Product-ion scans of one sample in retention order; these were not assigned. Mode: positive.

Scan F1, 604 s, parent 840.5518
184.069 | 100;
185.073 | 5;
654.458 | 3;
655.546 | 3;
657.490 | 18;
658.496 | 6;
781.480 | 15;
782.483 | 5;
838.536 | 5;
840.552 | 10

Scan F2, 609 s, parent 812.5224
146.979 | 10;
184.070 | 100;
185.072 | 6;
541.374 | 10;
629.459 | 9;
665.364 | 10;
666.366 | 4;
724.435 | 14;
725.438 | 6;
812.521 | 5

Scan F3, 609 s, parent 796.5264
184.070 | 100;
185.072 | 13;
611.450 | 61;
612.453 | 25;
613.464 | 24;
735.440 | 35;
736.442 | 17;
737.452 | 19;
794.512 | 20;
796.526 | 15

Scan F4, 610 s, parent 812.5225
146.979 | 14;
184.070 | 100;
185.072 | 5;
541.373 | 8;
629.459 | 7;
665.362 | 10;
724.435 | 13;
725.439 | 5;
809.566 | 5;
812.521 | 4

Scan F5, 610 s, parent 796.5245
146.978 | 11;
184.070 | 63;
611.451 | 100;
612.454 | 42;
613.461 | 17;
735.440 | 58;
736.443 | 26;
737.451 | 13;
794.512 | 28;
796.524 | 10

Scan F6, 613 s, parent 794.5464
146.985 | 7;
184.077 | 100;
185.080 | 8;
611.476 | 73;
612.479 | 26;
613.485 | 8;
735.470 | 41;
736.474 | 17;
737.479 | 6;
794.544 | 22

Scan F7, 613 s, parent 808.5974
146.985 | 90;
184.077 | 100;
603.545 | 22;
604.549 | 10;
625.527 | 53;
626.532 | 19;
629.486 | 7;
749.522 | 42;
750.525 | 19;
808.597 | 64

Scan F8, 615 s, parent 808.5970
146.985 | 61;
184.077 | 100;
603.545 | 15;
604.548 | 6;
625.528 | 36;
626.530 | 13;
629.485 | 5;
749.523 | 29;
750.525 | 13;
808.598 | 44

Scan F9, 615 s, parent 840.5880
184.077 | 100;
185.080 | 8;
655.500 | 22;
657.517 | 39;
658.521 | 14;
779.498 | 17;
781.512 | 30;
782.517 | 16;
838.575 | 12;
840.589 | 25

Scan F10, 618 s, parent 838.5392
146.979 | 13;
184.070 | 100;
653.460 | 12;
655.477 | 34;
657.492 | 19;
750.452 | 12;
779.467 | 30;
780.473 | 15;
781.481 | 18;
838.538 | 22

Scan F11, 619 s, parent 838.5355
146.977 | 12;
184.069 | 100;
655.474 | 33;
656.478 | 15;
657.485 | 14;
750.447 | 17;
779.463 | 29;
780.469 | 13;
781.478 | 14;
838.538 | 18

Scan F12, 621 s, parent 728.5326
184.067 | 57;
277.210 | 12;
307.288 | 17;
337.262 | 100;
338.268 | 24;
339.277 | 77;
340.281 | 15;
390.263 | 10;
392.278 | 36;
589.461 | 19

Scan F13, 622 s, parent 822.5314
184.067 | 100;
185.070 | 14;
186.070 | 7;
637.457 | 22;
638.461 | 12;
639.472 | 8;
761.445 | 11;
763.459 | 6;
820.514 | 8;
822.530 | 8

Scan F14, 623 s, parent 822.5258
184.066 | 100;
185.069 | 13;
637.453 | 28;
638.458 | 13;
639.468 | 11;
761.441 | 11;
762.443 | 6;
763.454 | 7;
820.509 | 9;
822.524 | 8

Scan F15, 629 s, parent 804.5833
125.002 | 2;
146.984 | 18;
184.076 | 100;
185.078 | 7;
186.081 | 2;
506.369 | 2;
603.540 | 8;
625.523 | 17;
749.516 | 13;
784.595 | 2

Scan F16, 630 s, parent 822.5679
184.076 | 100;
185.079 | 13;
186.079 | 6;
637.487 | 12;
638.491 | 7;
639.499 | 5;
761.483 | 9;
762.479 | 3;
820.560 | 5;
822.572 | 4

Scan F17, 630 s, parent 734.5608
184.070 | 100;
185.073 | 8;
264.263 | 6;
282.275 | 19;
300.285 | 9;
339.283 | 5;
554.504 | 28;
555.506 | 8;
572.516 | 13;
734.554 | 6

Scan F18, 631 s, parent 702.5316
104.108 | 9;
184.070 | 100;
185.074 | 7;
264.266 | 5;
313.268 | 20;
315.276 | 5;
339.283 | 28;
340.289 | 11;
364.256 | 7;
563.526 | 7

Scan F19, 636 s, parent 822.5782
184.078 | 100;
185.081 | 10;
186.082 | 5;
637.497 | 18;
638.501 | 8;
761.491 | 16;
762.496 | 7;
763.501 | 6;
820.564 | 7;
822.581 | 4

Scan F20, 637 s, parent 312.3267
116.107 | 7;
130.120 | 11;
133.102 | 6;
158.153 | 6;
181.079 | 6;
189.113 | 6;
190.164 | 8;
210.090 | 6;
224.132 | 6;
312.326 | 100

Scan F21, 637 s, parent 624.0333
393.971 | 4;
413.976 | 3;
415.971 | 3;
455.989 | 3;
475.992 | 4;
477.989 | 7;
540.006 | 17;
558.016 | 5;
622.030 | 100;
624.034 | 3

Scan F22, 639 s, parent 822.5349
146.978 | 5;
184.069 | 100;
185.071 | 8;
186.073 | 4;
637.461 | 19;
638.466 | 8;
761.450 | 15;
762.454 | 9;
820.525 | 8;
822.538 | 4

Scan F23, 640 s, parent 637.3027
147.114 | 27;
184.071 | 63;
239.042 | 13;
253.114 | 16;
276.084 | 16;
341.313 | 16;
449.151 | 31;
449.220 | 13;
581.234 | 22;
637.304 | 100

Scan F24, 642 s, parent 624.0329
393.971 | 3;
415.973 | 2;
455.987 | 3;
475.995 | 4;
477.988 | 5;
540.006 | 13;
558.016 | 5;
622.029 | 100;
624.034 | 3

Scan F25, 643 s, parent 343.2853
96.082 | 9;
98.986 | 8;
121.057 | 7;
124.998 | 14;
184.073 | 100;
185.078 | 9;
256.263 | 16;
264.267 | 59;
265.270 | 18;
267.278 | 7

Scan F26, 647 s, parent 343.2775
104.104 | 4;
124.996 | 24;
163.069 | 3;
166.060 | 3;
184.069 | 100;
185.072 | 11;
236.236 | 3;
256.263 | 3;
264.262 | 47;
265.267 | 15

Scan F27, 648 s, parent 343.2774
104.103 | 4;
124.997 | 23;
166.057 | 3;
184.069 | 100;
185.072 | 7;
256.257 | 6;
257.261 | 4;
264.261 | 70;
264.303 | 4;
265.264 | 8

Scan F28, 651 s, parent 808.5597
124.995 | 3;
146.978 | 15;
184.068 | 100;
185.071 | 3;
603.515 | 5;
625.498 | 8;
626.500 | 4;
749.487 | 7;
750.487 | 4;
808.559 | 10

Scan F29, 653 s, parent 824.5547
146.977 | 6;
184.069 | 100;
185.071 | 6;
305.970 | 4;
639.476 | 8;
641.494 | 19;
642.496 | 7;
765.481 | 11;
766.484 | 6;
824.553 | 13

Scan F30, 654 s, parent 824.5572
146.978 | 9;
184.069 | 100;
185.071 | 10;
305.973 | 6;
639.480 | 8;
641.494 | 23;
642.500 | 8;
765.482 | 14;
766.492 | 8;
824.554 | 15

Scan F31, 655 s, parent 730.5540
109.097 | 7;
184.069 | 100;
307.294 | 6;
337.265 | 58;
338.270 | 16;
339.281 | 39;
340.283 | 9;
392.283 | 15;
591.546 | 9;
668.474 | 7

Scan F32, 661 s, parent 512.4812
135.122 | 9;
144.104 | 10;
184.078 | 13;
192.066 | 9;
316.131 | 9;
348.981 | 9;
453.407 | 13;
454.406 | 10;
506.371 | 12;
512.481 | 100

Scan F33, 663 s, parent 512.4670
98.061 | 9;
144.102 | 9;
184.073 | 11;
202.969 | 9;
341.296 | 13;
403.201 | 9;
453.391 | 11;
454.404 | 10;
459.260 | 9;
512.464 | 100

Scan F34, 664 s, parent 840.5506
146.978 | 14;
184.069 | 100;
569.402 | 17;
639.477 | 8;
655.548 | 9;
657.488 | 15;
693.392 | 13;
694.397 | 10;
752.464 | 23;
753.466 | 14

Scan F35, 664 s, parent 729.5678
184.069 | 100;
185.072 | 7;
307.291 | 2;
337.264 | 17;
338.268 | 4;
339.282 | 11;
392.284 | 4;
587.524 | 3;
729.569 | 3

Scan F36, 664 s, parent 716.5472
184.069 | 79;
252.262 | 21;
264.262 | 100;
265.265 | 25;
282.271 | 15;
506.480 | 11;
518.481 | 26;
519.483 | 12;
520.490 | 9;
536.489 | 19

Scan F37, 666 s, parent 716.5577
184.071 | 41;
252.266 | 24;
264.266 | 100;
265.269 | 20;
282.276 | 13;
506.487 | 9;
518.486 | 26;
519.490 | 11;
536.498 | 15;
537.499 | 6

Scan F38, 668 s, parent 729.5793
124.997 | 4;
184.072 | 100;
185.074 | 7;
307.295 | 4;
337.270 | 17;
338.273 | 4;
339.285 | 13;
340.288 | 4;
392.285 | 4;
668.493 | 3

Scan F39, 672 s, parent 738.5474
129.054 | 8;
184.073 | 86;
185.076 | 13;
186.078 | 5;
375.248 | 11;
556.505 | 4;
599.511 | 4;
683.500 | 5;
735.576 | 6;
738.548 | 100

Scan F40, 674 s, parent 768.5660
146.978 | 19;
184.070 | 100;
185.070 | 6;
341.299 | 7;
563.525 | 16;
629.535 | 11;
709.498 | 24;
710.498 | 16;
711.503 | 9;
768.569 | 19

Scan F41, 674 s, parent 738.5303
124.995 | 4;
129.052 | 6;
184.069 | 100;
185.071 | 14;
341.295 | 5;
416.197 | 5;
557.491 | 4;
681.477 | 6;
683.478 | 9;
738.533 | 70

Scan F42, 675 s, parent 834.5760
146.978 | 26;
184.069 | 100;
185.073 | 9;
186.072 | 5;
630.535 | 6;
651.515 | 27;
652.518 | 12;
775.503 | 21;
776.506 | 9;
834.576 | 31

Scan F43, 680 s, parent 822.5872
146.985 | 3;
184.079 | 100;
185.084 | 9;
639.515 | 33;
640.522 | 12;
641.522 | 3;
763.512 | 30;
764.514 | 16;
765.516 | 5;
822.589 | 18

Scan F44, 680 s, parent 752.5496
125.003 | 5;
146.988 | 15;
184.079 | 100;
185.083 | 15;
186.084 | 6;
361.285 | 8;
363.300 | 7;
569.471 | 8;
693.468 | 6;
752.545 | 12

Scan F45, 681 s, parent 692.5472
125.002 | 5;
184.080 | 100;
185.082 | 8;
282.289 | 78;
283.292 | 15;
300.305 | 6;
313.285 | 21;
314.286 | 9;
341.320 | 7;
692.543 | 8

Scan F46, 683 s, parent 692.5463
184.080 | 75;
185.079 | 10;
282.290 | 100;
283.293 | 19;
284.295 | 6;
300.299 | 9;
313.285 | 35;
314.288 | 8;
689.522 | 6;
692.542 | 6

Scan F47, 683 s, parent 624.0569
393.985 | 4;
413.992 | 3;
415.988 | 3;
456.003 | 3;
476.010 | 3;
478.006 | 5;
540.025 | 13;
558.036 | 5;
622.053 | 100;
624.056 | 2

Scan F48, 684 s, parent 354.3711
102.092 | 4;
144.139 | 3;
184.073 | 19;
185.072 | 3;
264.268 | 3;
272.879 | 3;
284.293 | 53;
285.296 | 12;
312.324 | 3;
354.371 | 100

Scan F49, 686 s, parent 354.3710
102.094 | 5;
116.107 | 4;
124.999 | 4;
144.141 | 4;
148.084 | 3;
184.072 | 14;
264.265 | 6;
284.293 | 40;
285.301 | 7;
354.371 | 100

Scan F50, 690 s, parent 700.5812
184.077 | 100;
252.272 | 11;
264.272 | 93;
265.276 | 17;
282.282 | 17;
339.295 | 8;
502.506 | 7;
520.515 | 14;
521.517 | 6;
682.564 | 8

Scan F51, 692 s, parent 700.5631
184.071 | 94;
252.266 | 11;
264.265 | 100;
265.268 | 24;
282.276 | 17;
339.286 | 6;
490.491 | 8;
502.497 | 9;
520.502 | 14;
521.507 | 7

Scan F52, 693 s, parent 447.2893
179.105 | 12;
181.064 | 12;
214.074 | 14;
225.023 | 13;
230.939 | 12;
256.093 | 11;
318.673 | 13;
321.005 | 12;
390.219 | 24;
447.290 | 100

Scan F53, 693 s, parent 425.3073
215.106 | 12;
245.155 | 65;
257.118 | 14;
285.185 | 11;
311.166 | 13;
313.179 | 24;
368.237 | 16;
369.244 | 100;
370.249 | 21;
425.307 | 53

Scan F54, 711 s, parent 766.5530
146.985 | 30;
184.078 | 100;
185.081 | 8;
561.501 | 8;
583.484 | 13;
623.517 | 24;
624.517 | 12;
707.475 | 14;
709.530 | 14;
766.555 | 15

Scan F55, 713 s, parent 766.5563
146.986 | 13;
184.078 | 100;
185.083 | 7;
561.503 | 7;
583.487 | 10;
623.520 | 59;
624.524 | 30;
625.527 | 9;
627.553 | 7;
709.534 | 11

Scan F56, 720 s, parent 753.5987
146.984 | 15;
184.077 | 100;
185.080 | 7;
361.281 | 10;
363.295 | 16;
549.496 | 6;
570.532 | 13;
571.477 | 6;
571.538 | 6;
694.529 | 9

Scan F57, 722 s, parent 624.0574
393.986 | 4;
413.994 | 3;
415.990 | 2;
456.005 | 3;
476.010 | 4;
478.007 | 6;
540.026 | 15;
558.038 | 6;
622.054 | 100;
624.057 | 3

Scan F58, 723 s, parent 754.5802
146.990 | 34;
184.084 | 100;
363.310 | 13;
549.517 | 11;
570.552 | 6;
571.502 | 19;
572.503 | 8;
695.501 | 14;
696.502 | 7;
754.580 | 17

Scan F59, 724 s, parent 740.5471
133.106 | 6;
184.079 | 22;
203.186 | 12;
239.245 | 7;
313.284 | 59;
314.286 | 13;
330.291 | 7;
599.523 | 100;
600.526 | 44;
601.531 | 12

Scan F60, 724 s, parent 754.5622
146.987 | 14;
184.080 | 100;
361.286 | 10;
362.288 | 6;
363.302 | 13;
392.303 | 3;
549.505 | 5;
571.489 | 7;
695.486 | 6;
754.560 | 7

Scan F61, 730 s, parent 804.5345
124.997 | 3;
146.979 | 19;
184.070 | 100;
185.073 | 5;
599.488 | 5;
621.473 | 22;
622.475 | 12;
745.463 | 13;
746.467 | 6;
804.536 | 17

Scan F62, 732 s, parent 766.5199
184.069 | 100;
185.072 | 18;
186.074 | 7;
339.282 | 14;
597.470 | 6;
625.506 | 33;
626.507 | 10;
627.513 | 8;
721.462 | 5;
758.549 | 4

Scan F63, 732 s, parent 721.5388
184.069 | 100;
185.072 | 6;
282.272 | 20;
283.274 | 9;
310.305 | 9;
313.268 | 4;
341.298 | 5;
576.496 | 9;
577.501 | 15;
578.496 | 4

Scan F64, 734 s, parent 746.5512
184.069 | 100;
265.244 | 9;
385.262 | 32;
386.269 | 9;
602.504 | 18;
603.514 | 19;
604.519 | 18;
605.532 | 98;
606.536 | 50;
607.536 | 14

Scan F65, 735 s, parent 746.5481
109.099 | 8;
184.068 | 100;
265.246 | 11;
385.265 | 20;
602.503 | 22;
603.509 | 36;
604.520 | 8;
605.531 | 86;
606.533 | 36;
607.539 | 10

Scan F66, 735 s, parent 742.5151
135.111 | 8;
184.068 | 35;
263.229 | 12;
265.245 | 14;
313.264 | 8;
599.486 | 15;
601.500 | 100;
602.503 | 45;
603.510 | 31;
605.532 | 26

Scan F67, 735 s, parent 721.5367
124.996 | 4;
184.068 | 100;
185.073 | 6;
282.271 | 34;
283.275 | 6;
310.302 | 14;
313.264 | 5;
341.295 | 7;
342.298 | 3;
577.494 | 5

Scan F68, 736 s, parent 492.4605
193.186 | 9;
219.213 | 10;
224.231 | 41;
232.859 | 11;
236.231 | 100;
237.231 | 17;
254.243 | 18;
256.255 | 10;
264.258 | 27;
265.272 | 10

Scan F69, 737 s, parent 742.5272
135.114 | 6;
184.071 | 22;
263.233 | 9;
265.251 | 12;
599.497 | 10;
600.503 | 6;
601.511 | 100;
602.513 | 47;
603.520 | 18;
605.542 | 16

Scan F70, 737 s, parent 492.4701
224.234 | 21;
225.239 | 7;
225.250 | 7;
236.234 | 100;
237.237 | 20;
238.241 | 8;
254.243 | 26;
264.265 | 15;
265.266 | 7;
492.468 | 10

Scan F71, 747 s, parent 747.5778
184.074 | 100;
308.296 | 11;
310.311 | 6;
339.290 | 7;
361.279 | 10;
387.292 | 21;
603.529 | 8;
605.553 | 51;
606.556 | 24;
607.561 | 6

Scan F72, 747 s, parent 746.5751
184.075 | 100;
185.078 | 8;
308.297 | 9;
361.276 | 7;
387.291 | 11;
602.525 | 16;
603.531 | 10;
605.554 | 40;
606.556 | 20;
607.558 | 6

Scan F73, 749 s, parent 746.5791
184.076 | 100;
185.080 | 7;
361.280 | 5;
387.295 | 6;
602.528 | 7;
603.538 | 4;
605.557 | 24;
606.561 | 14;
607.566 | 4;
746.580 | 6

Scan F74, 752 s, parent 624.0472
393.978 | 4;
413.986 | 3;
415.979 | 3;
455.997 | 3;
476.002 | 4;
477.999 | 6;
540.017 | 12;
558.028 | 5;
622.041 | 100;
624.044 | 4

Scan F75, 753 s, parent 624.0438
331.962 | 2;
393.978 | 3;
413.986 | 2;
455.997 | 3;
476.003 | 3;
477.997 | 5;
540.017 | 12;
558.027 | 4;
622.041 | 100;
624.044 | 2

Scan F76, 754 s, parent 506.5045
236.244 | 4;
238.258 | 11;
250.259 | 100;
251.262 | 18;
252.242 | 3;
252.274 | 5;
256.272 | 3;
264.271 | 6;
265.278 | 4;
268.270 | 18

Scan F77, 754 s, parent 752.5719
121.104 | 13;
133.104 | 11;
184.078 | 20;
203.184 | 16;
292.306 | 12;
361.282 | 100;
362.283 | 34;
387.297 | 27;
390.284 | 28;
609.533 | 9

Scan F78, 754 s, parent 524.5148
236.244 | 3;
238.258 | 12;
239.263 | 3;
250.259 | 100;
251.262 | 20;
264.274 | 7;
268.270 | 12;
269.273 | 3;
282.285 | 2;
506.503 | 3

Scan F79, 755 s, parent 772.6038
184.077 | 100;
185.080 | 9;
186.083 | 5;
387.297 | 4;
627.547 | 4;
628.547 | 5;
629.560 | 7;
631.573 | 11;
633.593 | 15;
772.599 | 4

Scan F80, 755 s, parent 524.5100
236.240 | 2;
238.256 | 10;
250.256 | 100;
251.259 | 19;
252.266 | 2;
264.271 | 8;
268.267 | 13;
269.270 | 3;
506.496 | 2

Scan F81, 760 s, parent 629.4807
171.111 | 6;
313.270 | 11;
317.211 | 42;
341.311 | 8;
363.182 | 7;
373.236 | 11;
374.247 | 6;
590.603 | 12;
627.529 | 8;
629.481 | 100

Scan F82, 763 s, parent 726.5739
123.123 | 14;
137.102 | 15;
337.290 | 100;
338.290 | 19;
339.306 | 42;
361.290 | 32;
362.297 | 15;
363.304 | 29;
364.279 | 19;
390.298 | 15

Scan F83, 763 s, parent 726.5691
121.105 | 12;
263.247 | 11;
337.286 | 100;
338.289 | 16;
339.302 | 31;
361.286 | 31;
362.290 | 19;
363.301 | 34;
364.276 | 21;
390.292 | 16

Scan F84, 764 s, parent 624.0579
393.987 | 3;
413.991 | 2;
415.988 | 3;
456.006 | 3;
476.011 | 3;
478.009 | 4;
540.026 | 13;
558.036 | 5;
622.053 | 100;
624.060 | 3

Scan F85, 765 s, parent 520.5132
97.107 | 7;
177.170 | 7;
184.078 | 12;
250.249 | 11;
252.270 | 14;
253.280 | 9;
264.271 | 100;
265.273 | 19;
282.280 | 16;
442.783 | 8

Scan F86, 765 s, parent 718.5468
109.102 | 10;
184.076 | 62;
265.256 | 9;
339.292 | 8;
575.505 | 9;
576.514 | 7;
577.525 | 100;
577.609 | 7;
578.528 | 30;
579.534 | 11

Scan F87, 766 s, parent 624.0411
393.974 | 4;
413.982 | 3;
415.978 | 3;
455.991 | 4;
475.997 | 4;
477.993 | 6;
540.011 | 15;
558.023 | 6;
622.036 | 100;
624.041 | 3

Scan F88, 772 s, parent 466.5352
242.291 | 12;
270.317 | 10;
282.962 | 11;
296.318 | 13;
298.344 | 9;
319.910 | 10;
427.325 | 9;
464.207 | 12;
464.515 | 10;
466.536 | 100

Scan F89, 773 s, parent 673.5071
179.115 | 8;
184.074 | 12;
315.194 | 13;
333.203 | 20;
341.312 | 14;
353.306 | 9;
655.491 | 22;
656.494 | 9;
671.383 | 10;
673.507 | 100

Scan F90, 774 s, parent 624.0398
289.946 | 2;
393.974 | 4;
413.980 | 2;
415.978 | 3;
475.998 | 3;
477.996 | 6;
540.012 | 15;
558.022 | 6;
622.036 | 100;
624.039 | 3

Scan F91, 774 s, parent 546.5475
135.141 | 5;
250.263 | 20;
262.264 | 100;
263.268 | 13;
264.279 | 42;
265.282 | 6;
280.276 | 19;
281.281 | 9;
282.288 | 14;
528.531 | 8

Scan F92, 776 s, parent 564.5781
236.257 | 10;
250.273 | 9;
252.288 | 18;
262.274 | 97;
263.278 | 23;
264.290 | 100;
265.293 | 25;
280.285 | 18;
282.301 | 20;
546.566 | 7

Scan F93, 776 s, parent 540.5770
252.289 | 12;
256.282 | 32;
264.289 | 100;
265.291 | 24;
266.305 | 32;
282.300 | 17;
284.317 | 44;
285.321 | 14;
522.564 | 51;
523.567 | 24

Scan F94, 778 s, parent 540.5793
256.285 | 59;
257.288 | 11;
264.289 | 30;
266.307 | 51;
267.309 | 12;
284.318 | 100;
285.321 | 21;
302.330 | 14;
522.566 | 88;
523.570 | 32

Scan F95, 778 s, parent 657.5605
193.144 | 8;
264.297 | 8;
317.236 | 23;
318.242 | 9;
320.249 | 9;
341.329 | 9;
373.263 | 28;
375.279 | 8;
418.393 | 7;
657.561 | 100

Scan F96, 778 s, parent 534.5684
252.288 | 10;
262.273 | 12;
264.289 | 42;
266.305 | 14;
278.307 | 29;
279.254 | 9;
279.309 | 12;
280.285 | 100;
281.291 | 12;
298.297 | 11

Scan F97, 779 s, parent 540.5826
256.285 | 69;
264.291 | 30;
266.307 | 61;
267.311 | 13;
284.320 | 100;
285.323 | 22;
302.333 | 10;
504.557 | 13;
522.570 | 94;
523.573 | 27

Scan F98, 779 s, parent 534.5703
110.113 | 11;
252.291 | 12;
264.291 | 90;
266.309 | 20;
278.309 | 100;
279.315 | 19;
280.289 | 88;
281.293 | 23;
282.303 | 13;
296.320 | 32

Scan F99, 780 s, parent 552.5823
256.287 | 2;
264.292 | 13;
265.292 | 3;
266.308 | 10;
267.313 | 4;
278.309 | 100;
279.311 | 22;
296.320 | 15;
297.322 | 3;
534.571 | 4

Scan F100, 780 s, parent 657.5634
151.120 | 6;
308.360 | 7;
317.237 | 38;
318.240 | 8;
337.062 | 5;
341.335 | 10;
373.271 | 19;
374.272 | 10;
413.320 | 5;
657.563 | 100

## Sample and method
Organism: Homo sapiens
Mass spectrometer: maXis
Preparation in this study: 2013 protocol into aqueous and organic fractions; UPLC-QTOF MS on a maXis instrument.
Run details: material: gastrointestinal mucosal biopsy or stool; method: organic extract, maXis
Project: Human dataset
Repository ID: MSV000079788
